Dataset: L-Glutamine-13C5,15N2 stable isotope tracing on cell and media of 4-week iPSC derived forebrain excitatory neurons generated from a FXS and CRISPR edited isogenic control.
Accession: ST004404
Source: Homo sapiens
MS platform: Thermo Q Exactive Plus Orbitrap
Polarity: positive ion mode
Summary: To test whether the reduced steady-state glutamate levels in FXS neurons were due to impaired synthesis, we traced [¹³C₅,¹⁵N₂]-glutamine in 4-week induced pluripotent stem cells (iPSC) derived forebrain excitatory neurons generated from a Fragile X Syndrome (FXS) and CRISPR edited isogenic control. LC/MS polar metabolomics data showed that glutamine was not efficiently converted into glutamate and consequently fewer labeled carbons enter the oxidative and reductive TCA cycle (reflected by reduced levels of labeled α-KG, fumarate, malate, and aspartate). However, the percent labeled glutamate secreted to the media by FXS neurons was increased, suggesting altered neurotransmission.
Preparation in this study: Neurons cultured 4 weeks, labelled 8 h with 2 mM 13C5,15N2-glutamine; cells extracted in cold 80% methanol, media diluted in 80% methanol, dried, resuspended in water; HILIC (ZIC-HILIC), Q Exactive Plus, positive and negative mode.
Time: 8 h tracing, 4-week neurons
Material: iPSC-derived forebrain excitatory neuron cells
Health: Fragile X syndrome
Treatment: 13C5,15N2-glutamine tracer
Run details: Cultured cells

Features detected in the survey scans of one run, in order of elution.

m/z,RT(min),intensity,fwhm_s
193.122,11.66,3.4e4,13
120.972,11.69,2.2e5,83
164.930,11.69,8.6e4,84
126.111,11.69,4.3e4,48
104.071,11.71,5.6e5,75
94.046,11.71,5.8e4,90
149.096,11.71,3.9e4,31
121.101,11.71,3.7e4,17
219.134,11.74,1.3e5,28
234.918,11.74,1.1e5,83
74.094,11.74,6.6e4,19
223.954,11.74,4.9e4,78
197.092,11.74,3.4e4,16
89.073,11.74,3.3e4,9
115.050,11.76,5.5e4,78
250.892,11.76,5.1e4,31
159.100,11.76,4.8e4,65
177.102,11.76,4.0e4,26
86.097,11.78,8.2e5,29
353.192,11.78,1.1e5,23
291.640,11.78,5.6e4,12
96.958,11.78,4.5e4,84
194.154,11.78,3.9e4,19
234.185,11.81,7.4e4,254
162.929,11.81,6.1e4,78
212.033,11.81,4.7e4,52
187.945,11.81,4.6e4,64
135.117,11.81,4.1e4,36
142.142,11.81,3.9e4,9
161.128,11.81,3.6e4,9
174.149,11.81,3.6e4,33
200.237,11.81,3.2e4,6
137.984,11.83,1.3e5,87
192.138,11.83,3.5e4,12
263.146,11.83,3.4e4,13
195.974,11.86,7.9e4,84
143.118,11.86,5.5e4,113
219.989,11.88,7.8e4,74
105.074,11.91,3.8e4,7
209.154,11.91,3.4e4,12
285.181,11.91,3.1e4,13
122.006,11.93,2.5e5,87
292.908,11.93,6.1e4,74
221.023,11.93,5.6e4,64
184.108,11.93,4.5e4,15
105.070,11.93,4.3e4,12
211.108,11.93,4.0e4,33
117.139,11.93,3.9e4,19
93.045,11.93,3.3e4,12
235.080,11.93,3.2e4,20
144.927,11.95,3.8e5,84
186.944,11.95,3.2e5,80
226.936,11.95,1.3e5,74
157.170,11.95,8.1e4,75
161.999,11.95,6.0e4,76
111.075,11.95,4.3e4,28
268.893,11.95,4.3e4,10
173.117,11.95,4.2e4,19
235.180,11.95,3.7e4,12
135.081,11.95,3.7e4,12
190.144,11.95,3.3e4,17
136.950,11.98,8.2e4,80
150.027,11.98,5.5e4,32
122.060,11.98,4.9e4,49
184.920,11.98,4.7e4,15
142.948,12.00,8.7e4,92
236.164,12.00,6.5e4,121
124.004,12.00,4.5e4,58
147.085,12.00,4.3e4,22
110.097,12.00,4.3e4,29
212.164,12.00,4.3e4,61
297.960,12.00,4.2e4,13
195.138,12.00,4.0e4,9
218.955,12.00,3.9e4,12
244.934,12.00,3.9e4,16
129.139,12.00,3.7e4,10
180.138,12.00,3.4e4,10
197.008,12.03,8.8e4,83
186.149,12.03,4.4e4,58
254.175,12.03,4.0e4,25
181.122,12.03,3.9e4,15
181.031,12.05,9.7e4,87
274.910,12.05,8.6e4,28
202.922,12.10,1.1e5,80
205.086,12.10,5.0e4,116
160.116,12.10,4.7e4,57
228.171,12.10,4.5e4,20
238.180,12.10,4.4e4,13
185.184,12.10,4.2e4,67
280.162,12.12,6.5e4,46
163.087,12.12,5.0e4,33
114.105,12.12,4.6e4,74
279.101,12.15,5.1e4,49
153.091,12.15,4.8e4,13
222.920,12.15,3.6e4,19
75.100,12.17,5.3e5,6
215.158,12.17,5.5e4,33
191.179,12.17,5.2e4,32
105.070,12.17,4.8e4,35
145.170,12.17,4.4e4,12
87.045,12.20,6.1e4,49
176.092,12.20,5.8e4,35
145.934,12.20,4.9e4,39
160.901,12.20,4.5e4,39
273.129,12.22,1.1e5,14
168.946,12.22,8.7e4,81
313.122,12.22,8.5e4,12
235.090,12.22,6.4e4,12
151.035,12.22,6.2e4,73
379.106,12.22,4.7e4,7
194.154,12.22,4.4e4,9
180.087,12.22,4.4e4,7
335.104,12.22,4.4e4,9
130.086,12.24,6.1e5,7
295.124,12.24,2.5e5,16
295.150,12.24,1.1e5,22
166.123,12.24,5.7e4,86
203.007,12.24,5.6e4,80
251.149,12.27,2.8e5,33
167.118,12.27,1.1e5,38
127.058,12.27,5.1e4,23
268.893,12.27,4.6e4,9
289.116,12.29,1.5e5,23
127.050,12.29,7.6e4,136
277.156,12.29,6.8e4,23
128.144,12.29,6.6e4,22
251.032,12.29,6.5e4,25
105.034,12.29,4.7e4,33
182.092,12.29,4.2e4,9
172.146,12.29,4.0e4,9
251.178,12.32,1.6e5,16
81.070,12.32,6.1e4,113
83.061,12.34,7.2e5,54
216.123,12.34,3.3e5,36
251.171,12.34,2.9e5,26
179.118,12.34,1.2e5,65
164.082,12.34,5.7e4,17
309.227,12.34,5.4e4,76
254.174,12.34,3.9e4,10
128.071,12.36,5.9e5,20
297.041,12.36,9.5e4,9
212.104,12.36,7.8e4,36
315.039,12.36,7.4e4,7
241.180,12.36,5.9e4,51
250.101,12.36,5.7e4,7
198.112,12.39,8.3e5,29
231.069,12.39,2.7e5,10
249.067,12.39,2.0e5,13
197.129,12.39,1.7e5,42
329.137,12.39,6.4e4,26
130.123,12.39,6.4e4,39
117.091,12.39,5.1e4,13
252.157,12.41,4.8e5,25
472.268,12.41,3.5e5,19
226.086,12.41,1.6e5,32
377.162,12.41,1.5e5,13
355.134,12.41,1.3e5,29
150.091,12.41,9.4e4,13
302.196,12.41,6.6e4,30
156.074,12.41,5.3e4,20
331.165,12.44,2.1e5,25
399.157,12.44,1.3e5,10
353.146,12.44,1.3e5,27
165.071,12.44,6.9e4,106
112.040,12.44,5.4e4,17
251.286,12.44,5.2e4,19
147.105,12.46,2.0e5,19
251.054,12.46,6.9e4,10
106.053,12.46,6.2e4,157
185.129,12.46,5.8e4,54
170.081,12.46,4.6e4,59
147.106,12.48,5.0e5,9
499.253,12.48,1.5e5,17
214.099,12.48,1.2e5,26
435.147,12.48,1.0e5,20
147.170,12.48,9.1e4,22
113.060,12.48,8.9e4,33
106.066,12.48,8.1e4,19
363.046,12.48,7.3e4,33
207.051,12.51,2.6e5,26
317.185,12.51,1.3e5,20
415.218,12.51,8.6e4,19
381.079,12.51,8.1e4,22
107.071,12.51,6.7e4,17
206.067,12.51,6.6e4,7
238.180,12.51,6.2e4,19
359.164,12.53,9.0e5,23
110.072,12.53,7.0e5,20
505.257,12.53,3.7e5,22
527.252,12.53,3.5e5,19
251.135,12.53,3.1e5,32
185.069,12.53,2.7e5,17
244.098,12.53,2.6e5,27
673.344,12.53,2.3e5,19
483.276,12.53,2.2e5,17
85.078,12.53,8.3e4,19
161.092,12.53,6.1e4,27
173.165,12.53,6.0e4,52
212.128,12.53,5.2e4,19
143.118,12.53,4.7e4,12
